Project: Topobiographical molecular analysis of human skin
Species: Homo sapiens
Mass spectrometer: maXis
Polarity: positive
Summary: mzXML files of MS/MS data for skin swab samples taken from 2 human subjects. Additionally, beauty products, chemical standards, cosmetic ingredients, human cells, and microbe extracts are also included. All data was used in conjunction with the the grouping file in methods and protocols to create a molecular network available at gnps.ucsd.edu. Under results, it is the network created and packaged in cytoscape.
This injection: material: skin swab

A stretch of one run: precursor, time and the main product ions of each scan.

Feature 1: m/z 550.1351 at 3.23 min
#1 189.1241   7%
#2 233.0754   12%
#3 234.0832   15%
#4 300.0477   7%
#5 337.1015   100%
#6 338.1069   56%
#7 339.1129   10%
#8 377.1324   7%
#9 443.1273   9%
#10 443.1943   7%
#11 445.1846   10%
#12 462.1266   7%
#13 535.4666   10%
#14 548.3747   8%

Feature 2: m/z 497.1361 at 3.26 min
#1 125.0588   17%
#2 151.0371   100%
#3 152.0393   26%
#4 154.0582   17%
#5 169.0435   29%
#6 185.0805   43%
#7 197.0609   18%
#8 211.0546   22%
#9 280.1393   15%
#10 295.0782   36%
#11 297.1482   26%
#12 298.1525   34%
#13 313.0905   68%
#14 495.2835   17%

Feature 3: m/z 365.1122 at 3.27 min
#1 147.0771   50%
#2 164.0760   83%
#3 167.0648   56%
#4 173.0957   52%
#5 187.1333   50%
#6 243.0983   58%
#7 251.1259   71%
#8 266.1460   52%
#9 298.0809   56%
#10 309.1630   100%
#11 314.0411   54%
#12 331.1935   54%
#13 346.2290   60%
#14 363.2060   90%

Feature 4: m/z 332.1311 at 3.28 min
#1 102.0941   3%
#2 105.0316   26%
#3 143.1060   6%
#4 149.0586   100%
#5 150.0613   14%
#6 151.0612   3%
#7 155.1038   3%
#8 170.0695   3%
#9 185.0044   3%
#10 210.0766   3%
#11 225.0881   3%
#12 250.1128   3%
#13 288.1286   3%
#14 312.0396   3%

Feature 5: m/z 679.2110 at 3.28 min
#1 121.0684   5%
#2 195.0954   5%
#3 197.0832   4%
#4 336.2032   4%
#5 337.1015   51%
#6 337.1938   4%
#7 338.1056   8%
#8 341.1954   4%
#9 351.1772   7%
#10 365.1334   100%
#11 366.1375   23%
#12 367.1357   6%
#13 367.2052   5%
#14 634.1478   4%

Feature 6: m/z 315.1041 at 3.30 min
#1 105.0324   50%
#2 107.0463   12%
#3 115.0596   8%
#4 132.1047   7%
#5 149.0581   100%
#6 150.0624   15%
#7 190.1095   7%
#8 207.0731   7%
#9 211.0716   11%
#10 219.1251   6%
#11 231.0645   6%
#12 279.1388   16%
#13 299.1469   10%
#14 313.1587   22%

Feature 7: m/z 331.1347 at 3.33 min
#1 105.0316   41%
#2 137.0613   4%
#3 149.0586   100%
#4 150.0606   14%
#5 151.0749   10%
#6 152.0723   6%
#7 193.0652   6%
#8 227.1024   4%
#9 237.1119   4%
#10 287.1277   7%
#11 293.1076   4%
#12 295.1882   4%
#13 307.1425   5%
#14 308.1535   4%

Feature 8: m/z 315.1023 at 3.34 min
#1 105.0328   35%
#2 106.0395   7%
#3 107.0475   5%
#4 149.0584   100%
#5 150.0618   9%
#6 177.0845   6%
#7 187.1062   5%
#8 211.0744   6%
#9 226.1026   5%
#10 253.1184   5%
#11 279.1334   8%
#12 280.1394   6%
#13 289.1421   5%
#14 313.1609   11%

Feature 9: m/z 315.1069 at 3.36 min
#1 105.0310   21%
#2 148.9923   5%
#3 149.0585   100%
#4 149.1307   5%
#5 150.0598   9%
#6 184.0807   6%
#7 211.0733   13%
#8 225.0908   7%
#9 241.0771   5%
#10 249.1484   5%
#11 269.0992   5%
#12 279.1360   25%
#13 280.1408   8%
#14 313.1624   7%

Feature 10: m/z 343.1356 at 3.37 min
#1 105.0313   29%
#2 106.0367   6%
#3 133.0847   3%
#4 163.0739   100%
#5 164.0760   18%
#6 209.1238   4%
#7 246.9252   3%
#8 249.1484   4%
#9 254.1092   3%
#10 293.2078   3%
#11 311.2203   4%
#12 313.1996   3%
#13 328.1301   3%
#14 340.9810   3%

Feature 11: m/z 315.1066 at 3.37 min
#1 105.0314   23%
#2 107.0502   8%
#3 129.0695   6%
#4 149.0586   100%
#5 150.0615   8%
#6 191.1032   6%
#7 211.0763   8%
#8 225.0896   8%
#9 227.2005   6%
#10 250.1002   8%
#11 267.1732   8%
#12 279.1361   12%
#13 291.1705   7%
#14 313.2087   8%

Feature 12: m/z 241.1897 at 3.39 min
#1 105.0298   29%
#2 109.1001   21%
#3 119.0772   15%
#4 121.0641   22%
#5 163.0730   100%
#6 207.0969   35%
#7 209.1543   21%
#8 216.0928   14%
#9 225.1115   30%
#10 227.1616   14%
#11 228.0795   14%
#12 232.0865   28%
#13 239.0924   16%
#14 239.1259   30%

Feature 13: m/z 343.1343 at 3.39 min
#1 91.0538   5%
#2 105.0324   30%
#3 150.0987   4%
#4 163.0738   100%
#5 164.0778   21%
#6 193.1591   5%
#7 211.1327   7%
#8 217.1111   4%
#9 224.0738   6%
#10 275.2625   5%
#11 311.2184   5%
#12 325.1694   5%
#13 326.0197   5%
#14 341.1304   5%

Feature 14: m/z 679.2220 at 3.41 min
#1 106.0346   6%
#2 122.0328   6%
#3 133.0847   6%
#4 137.0588   9%
#5 151.0355   14%
#6 181.0506   6%
#7 220.0533   6%
#8 242.1406   6%
#9 337.1023   68%
#10 338.1084   10%
#11 360.1917   7%
#12 365.1349   100%
#13 366.1377   15%
#14 677.3674   6%

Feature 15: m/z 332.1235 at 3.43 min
#1 105.0323   30%
#2 106.0337   6%
#3 125.0580   3%
#4 149.0584   100%
#5 150.0611   12%
#6 169.0855   4%
#7 185.1259   4%
#8 225.0924   4%
#9 235.0404   3%
#10 254.0646   4%
#11 275.0972   4%
#12 299.1869   3%
#13 310.2507   3%
#14 313.1008   5%

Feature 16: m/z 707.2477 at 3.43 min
#1 138.0591   7%
#2 159.1032   7%
#3 175.1076   7%
#4 176.0982   7%
#5 181.0474   12%
#6 267.0872   7%
#7 337.0989   8%
#8 365.1339   100%
#9 366.1345   13%
#10 367.1306   10%
#11 392.2061   7%
#12 433.7682   8%
#13 519.6342   7%
#14 705.0893   9%

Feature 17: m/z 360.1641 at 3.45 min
#1 105.0323   38%
#2 107.0462   3%
#3 125.0957   3%
#4 139.0795   3%
#5 153.0627   3%
#6 153.0922   3%
#7 155.0640   3%
#8 163.0740   100%
#9 164.0776   15%
#10 209.1351   3%
#11 243.9753   3%
#12 249.0415   3%
#13 344.1563   3%
#14 346.0844   3%

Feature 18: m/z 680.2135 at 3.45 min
#1 137.0583   11%
#2 139.0715   10%
#3 151.0362   22%
#4 152.0427   11%
#5 314.0953   10%
#6 318.1800   8%
#7 335.1747   10%
#8 337.1031   74%
#9 337.1971   9%
#10 338.1079   16%
#11 339.1072   10%
#12 365.1346   100%
#13 365.1914   12%
#14 366.1386   32%

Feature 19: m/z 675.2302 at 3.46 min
#1 125.0586   13%
#2 149.0586   28%
#3 151.0376   100%
#4 152.0407   20%
#5 161.0553   12%
#6 163.0750   15%
#7 169.0484   19%
#8 295.0865   18%
#9 313.0912   82%
#10 314.0948   15%
#11 315.1223   13%
#12 337.1053   43%
#13 343.1492   18%
#14 365.1360   55%

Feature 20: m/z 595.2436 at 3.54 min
#1 107.0477   39%
#2 131.0469   21%
#3 133.0469   14%
#4 144.0565   16%
#5 147.0820   18%
#6 283.1678   100%
#7 307.1671   83%
#8 308.1693   31%
#9 331.1670   15%
#10 349.1780   51%
#11 361.1795   17%
#12 379.1858   20%
#13 391.1900   23%
#14 500.5157   15%

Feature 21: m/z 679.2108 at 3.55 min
#1 125.0580   8%
#2 154.0926   6%
#3 245.1341   6%
#4 265.1348   9%
#5 337.1026   51%
#6 338.1049   18%
#7 365.1356   100%
#8 366.1389   29%
#9 366.2121   7%
#10 367.1401   9%
#11 426.7534   6%
#12 629.4048   6%
#13 633.2218   7%
#14 635.2206   7%

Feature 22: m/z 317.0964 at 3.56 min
#1 105.0331   9%
#2 119.0945   6%
#3 133.0650   6%
#4 149.0585   100%
#5 149.1112   6%
#6 150.0619   13%
#7 220.9507   6%
#8 247.0814   6%
#9 261.1165   6%
#10 267.0516   6%
#11 299.1802   9%
#12 315.0882   6%
#13 315.1729   8%
#14 315.2223   8%

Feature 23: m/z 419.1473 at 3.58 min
#1 128.0602   18%
#2 145.0632   27%
#3 167.0683   40%
#4 173.0587   27%
#5 190.0594   43%
#6 191.0677   19%
#7 205.0857   100%
#8 206.0855   25%
#9 217.0827   59%
#10 235.0958   77%
#11 265.1033   36%
#12 330.1118   30%
#13 383.1475   19%
#14 401.1622   21%

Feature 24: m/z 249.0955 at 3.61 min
#1 98.9738   93%
#2 99.9678   72%
#3 109.0966   90%
#4 115.0590   86%
#5 131.9746   76%
#6 146.0440   100%
#7 150.0377   100%
#8 161.0982   72%
#9 175.0735   76%
#10 175.1367   69%
#11 177.1659   79%
#12 187.0028   83%
#13 215.0739   72%
#14 247.0877   97%

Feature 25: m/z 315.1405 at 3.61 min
#1 91.0537   6%
#2 105.0322   36%
#3 107.0491   18%
#4 133.0633   8%
#5 133.1466   6%
#6 149.0588   100%
#7 149.1331   6%
#8 150.0625   18%
#9 180.0621   6%
#10 199.1119   6%
#11 235.1229   6%
#12 239.1674   6%
#13 277.1709   6%
#14 295.1320   6%

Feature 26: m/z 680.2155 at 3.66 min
#1 121.0617   7%
#2 153.0995   6%
#3 172.0899   6%
#4 303.0889   7%
#5 337.1019   78%
#6 337.1918   8%
#7 338.1011   13%
#8 351.1998   6%
#9 365.1335   100%
#10 366.1382   23%
#11 367.1396   9%
#12 426.1210   7%
#13 558.0770   6%
#14 666.9076   6%

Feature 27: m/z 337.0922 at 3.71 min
#1 109.0661   14%
#2 121.1033   17%
#3 151.1086   15%
#4 175.0051   14%
#5 225.1582   15%
#6 239.2345   15%
#7 257.2492   22%
#8 279.1185   17%
#9 302.2936   15%
#10 303.1549   19%
#11 319.7212   14%
#12 321.3144   18%
#13 335.1786   100%
#14 335.2163   20%

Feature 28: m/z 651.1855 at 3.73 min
#1 149.0918   5%
#2 223.9992   4%
#3 253.1402   4%
#4 291.0177   4%
#5 335.1891   12%
#6 337.1040   100%
#7 337.2011   6%
#8 338.1075   22%
#9 339.1114   6%
#10 365.1355   7%
#11 465.2729   4%
#12 488.2664   4%
#13 507.8012   4%
#14 602.0364   4%

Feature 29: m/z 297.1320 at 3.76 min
#1 189.0685   16%
#2 189.1212   11%
#3 199.0728   13%
#4 209.1172   19%
#5 211.0749   17%
#6 223.0767   16%
#7 237.0892   15%
#8 239.2358   19%
#9 241.1573   20%
#10 257.2441   100%
#11 275.2568   37%
#12 276.2603   12%
#13 279.1349   48%
#14 280.1424   11%

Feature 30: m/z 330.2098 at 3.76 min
#1 105.0319   48%
#2 131.0863   8%
#3 149.0578   100%
#4 165.0972   6%
#5 181.0880   6%
#6 209.1181   13%
#7 230.1136   6%
#8 275.1238   7%
#9 279.1372   6%
#10 287.2831   9%
#11 295.1886   20%
#12 296.1947   12%
#13 297.2062   6%
#14 299.0933   6%
